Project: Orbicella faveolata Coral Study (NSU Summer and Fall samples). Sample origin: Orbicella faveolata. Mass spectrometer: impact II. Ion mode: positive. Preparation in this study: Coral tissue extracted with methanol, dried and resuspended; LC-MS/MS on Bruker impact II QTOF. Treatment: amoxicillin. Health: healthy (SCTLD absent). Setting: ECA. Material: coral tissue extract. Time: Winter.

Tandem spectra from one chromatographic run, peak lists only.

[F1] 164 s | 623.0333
50-100% at m/z 540.007 / 623.031.
15-50% at m/z 289.945 / 331.955 / 393.971 / 413.980 / 415.974 / 455.987 / 475.995 / 477.992 / 558.015.
4-15% at m/z 125.992 / 351.962.

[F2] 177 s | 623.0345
50-100% at m/z 540.007 / 623.032.
15-50% at m/z 331.955 / 351.962 / 393.971 / 413.978 / 415.974 / 455.985 / 475.994 / 477.992 / 558.017.
4-15% at m/z 125.991 / 269.939 / 289.943 / 291.939.

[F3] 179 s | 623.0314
50-100% at m/z 540.008 / 623.032.
15-50% at m/z 125.992 / 289.944 / 331.956 / 351.961 / 393.972 / 413.979 / 415.973 / 455.989 / 475.994 / 477.989 / 558.018.
4-15% at m/z 269.938.

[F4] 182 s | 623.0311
50-100% at m/z 540.006 / 623.032.
15-50% at m/z 289.943 / 331.954 / 393.971 / 413.980 / 415.972 / 455.989 / 475.996 / 477.990 / 558.017.
4-15% at m/z 125.991 / 269.937.

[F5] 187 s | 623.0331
50-100% at m/z 540.007 / 623.032.
15-50% at m/z 331.955 / 351.960 / 393.972 / 413.977 / 415.975 / 455.987 / 475.995 / 477.991 / 558.017.
4-15% at m/z 269.938 / 289.943.

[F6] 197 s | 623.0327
50-100% at m/z 540.007 / 623.031.
15-50% at m/z 125.992 / 289.943 / 331.955 / 393.969 / 413.977 / 415.973 / 455.987 / 475.995 / 477.988 / 558.020.
4-15% at m/z 269.936 / 351.960.

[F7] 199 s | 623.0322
50-100% at m/z 540.007 / 623.030.
15-50% at m/z 289.942 / 331.955 / 351.960 / 393.970 / 413.977 / 415.972 / 455.988 / 475.994 / 477.991 / 558.019.
4-15% at m/z 125.991 / 269.937 / 290.926 / 353.953.

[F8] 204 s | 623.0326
50-100% at m/z 540.005 / 623.031.
15-50% at m/z 125.992 / 269.938 / 289.944 / 331.955 / 351.958 / 393.971 / 413.977 / 415.972 / 455.987 / 475.993 / 477.988 / 558.017.
4-15% at m/z 333.951 / 353.956.

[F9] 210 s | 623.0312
50-100% at m/z 540.006 / 623.032.
15-50% at m/z 289.944 / 331.954 / 351.961 / 393.971 / 413.978 / 415.972 / 455.988 / 475.993 / 477.990 / 558.016.
4-15% at m/z 125.992 / 291.939.

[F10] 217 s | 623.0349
50-100% at m/z 540.006 / 623.031.
15-50% at m/z 289.944 / 331.953 / 351.961 / 393.971 / 413.977 / 415.973 / 455.987 / 475.994 / 477.989 / 558.017.
4-15% at m/z 269.936.

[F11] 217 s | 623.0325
50-100% at m/z 540.006 / 623.032.
15-50% at m/z 125.991 / 269.939 / 289.942 / 290.929 / 331.954 / 351.961 / 393.970 / 413.979 / 415.971 / 455.987 / 475.995 / 477.990 / 558.017.
4-15% at m/z 291.940 / 309.952.

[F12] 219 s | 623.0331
50-100% at m/z 540.006 / 623.033.
15-50% at m/z 289.944 / 331.954 / 393.971 / 413.976 / 415.974 / 455.988 / 475.993 / 477.990 / 558.018.
4-15% at m/z 125.992 / 311.947 / 351.960.

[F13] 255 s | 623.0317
50-100% at m/z 477.990 / 540.006 / 623.032.
15-50% at m/z 289.945 / 331.954 / 351.960 / 393.971 / 413.979 / 455.988 / 475.993 / 558.017.
4-15% at m/z 291.937.

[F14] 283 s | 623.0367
50-100% at m/z 540.010 / 623.033.
15-50% at m/z 331.953 / 393.972 / 413.978 / 415.974 / 455.988 / 475.994 / 477.987 / 558.018.
4-15% at m/z 125.992 / 351.961.

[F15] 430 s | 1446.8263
50-100% at m/z 1446.827.
4-15% at m/z 120.081 / 136.076 / 1441.491 / 1441.825.

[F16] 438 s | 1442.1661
50-100% at m/z 1442.164.
4-15% at m/z 136.076 / 1436.157 / 1436.490.

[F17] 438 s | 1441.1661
50-100% at m/z 1441.165.
15-50% at m/z 120.081 / 136.076 / 1435.496.
4-15% at m/z 159.113 / 249.122.

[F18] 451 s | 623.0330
50-100% at m/z 540.007 / 623.028.
15-50% at m/z 331.953 / 393.972 / 455.988 / 475.993 / 477.988.

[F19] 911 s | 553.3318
50-100% at m/z 553.330.
15-50% at m/z 93.070 / 105.070 / 107.086 / 119.086 / 121.065 / 121.101 / 133.101 / 143.086 / 145.101 / 157.101 / 169.102 / 171.117 / 181.101 / 183.117 / 184.074 / 195.118 / 196.125 / 197.132 / 207.117 / 209.132 / 211.148 / 235.148 / 237.164 / 369.338.
4-15% at m/z 91.054 / 95.049 / 131.086 / 149.060 / 173.133 / 181.122 / 193.101 / 221.133 / 223.149 / 225.164 / 535.320.

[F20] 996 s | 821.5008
50-100% at m/z 184.073.
15-50% at m/z 277.180.
4-15% at m/z 137.059 / 185.076 / 249.185 / 278.183 / 341.305 / 617.478 / 802.486 / 821.497.
0-4% at m/z 86.096 / 125.000 / 196.072 / 231.175 / 364.213 / 618.480 / 635.485 / 803.487.

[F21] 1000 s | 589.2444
50-100% at m/z 589.244.
4-15% at m/z 485.235 / 486.236 / 529.225 / 530.229.
0-4% at m/z 471.218 / 531.233.

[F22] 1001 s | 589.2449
50-100% at m/z 589.244.
4-15% at m/z 485.234 / 486.239 / 529.224 / 530.231.

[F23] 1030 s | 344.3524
50-100% at m/z 344.352.
15-50% at m/z 74.060.

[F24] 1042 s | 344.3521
50-100% at m/z 344.352.
15-50% at m/z 74.060.

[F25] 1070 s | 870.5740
50-100% at m/z 104.107 / 870.573.
15-50% at m/z 132.102 / 184.074.
4-15% at m/z 86.097.

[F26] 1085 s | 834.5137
50-100% at m/z 184.073.
15-50% at m/z 277.180 / 834.510.
4-15% at m/z 185.077 / 617.476 / 618.481 / 649.502.
0-4% at m/z 249.184 / 278.183 / 364.212 / 650.505 / 832.580.

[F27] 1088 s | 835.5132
50-100% at m/z 184.073 / 277.180.
4-15% at m/z 137.059 / 185.076 / 231.174 / 249.185 / 278.183 / 617.476 / 649.502 / 802.481 / 835.513.
0-4% at m/z 86.096 / 111.044 / 125.001 / 203.180 / 250.188 / 341.305 / 351.216 / 364.212 / 618.479 / 650.505 / 803.487.

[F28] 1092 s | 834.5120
50-100% at m/z 184.073 / 277.179.
15-50% at m/z 834.510.
4-15% at m/z 137.059 / 185.077 / 231.174 / 249.185 / 278.183 / 617.474 / 649.502 / 802.485.
0-4% at m/z 86.096 / 111.044 / 125.000 / 203.179 / 341.304 / 364.211 / 618.479 / 650.503 / 803.490 / 832.575.

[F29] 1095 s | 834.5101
50-100% at m/z 184.073.
15-50% at m/z 277.180 / 834.510.
4-15% at m/z 185.077 / 617.476 / 618.480 / 649.502.
0-4% at m/z 278.184 / 364.211 / 650.508 / 832.578.

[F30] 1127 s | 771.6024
50-100% at m/z 184.073.
4-15% at m/z 86.096 / 185.076 / 768.586 / 769.590.
0-4% at m/z 125.000 / 186.078.

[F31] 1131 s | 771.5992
50-100% at m/z 184.073.
4-15% at m/z 86.096 / 125.000 / 185.076 / 768.587 / 769.591.
0-4% at m/z 186.078.

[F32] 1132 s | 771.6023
50-100% at m/z 184.073.
4-15% at m/z 86.096 / 125.000 / 185.076 / 768.586 / 769.591.
0-4% at m/z 186.078.

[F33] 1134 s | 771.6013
50-100% at m/z 184.073.
4-15% at m/z 86.096 / 185.076 / 768.586 / 769.590.
0-4% at m/z 125.000 / 186.078.

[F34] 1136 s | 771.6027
50-100% at m/z 184.073.
4-15% at m/z 86.096 / 185.076 / 768.586 / 769.590.
0-4% at m/z 125.000 / 186.078.

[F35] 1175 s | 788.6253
50-100% at m/z 184.073.
4-15% at m/z 86.096 / 185.077 / 788.621.
0-4% at m/z 104.107 / 125.000.

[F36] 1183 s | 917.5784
50-100% at m/z 917.576.
15-50% at m/z 579.258 / 639.280.
4-15% at m/z 184.073 / 552.271 / 565.244 / 580.264 / 607.253 / 621.271 / 622.274 / 640.285.
0-4% at m/z 638.273.

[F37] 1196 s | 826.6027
50-100% at m/z 184.073.
15-50% at m/z 104.107 / 826.601.
4-15% at m/z 86.096 / 132.102 / 185.077 / 823.576 / 824.647.
0-4% at m/z 125.000 / 823.631 / 824.581.

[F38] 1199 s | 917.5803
50-100% at m/z 917.574.
15-50% at m/z 621.271 / 639.279.
4-15% at m/z 184.074 / 552.270 / 565.243 / 579.258 / 580.266 / 607.254 / 622.271 / 640.286.
0-4% at m/z 503.246 / 551.265 / 638.272.

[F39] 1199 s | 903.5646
50-100% at m/z 903.560.
15-50% at m/z 538.256 / 565.244 / 625.265.
4-15% at m/z 184.073 / 503.241 / 521.253 / 537.248 / 539.257 / 566.249 / 581.274 / 607.252 / 626.268 / 885.549.
0-4% at m/z 104.107 / 504.248.

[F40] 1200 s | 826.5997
50-100% at m/z 184.073.
15-50% at m/z 104.107 / 826.601.
4-15% at m/z 132.101 / 185.076 / 823.581 / 824.646.
0-4% at m/z 86.097 / 124.999 / 823.638 / 824.584.
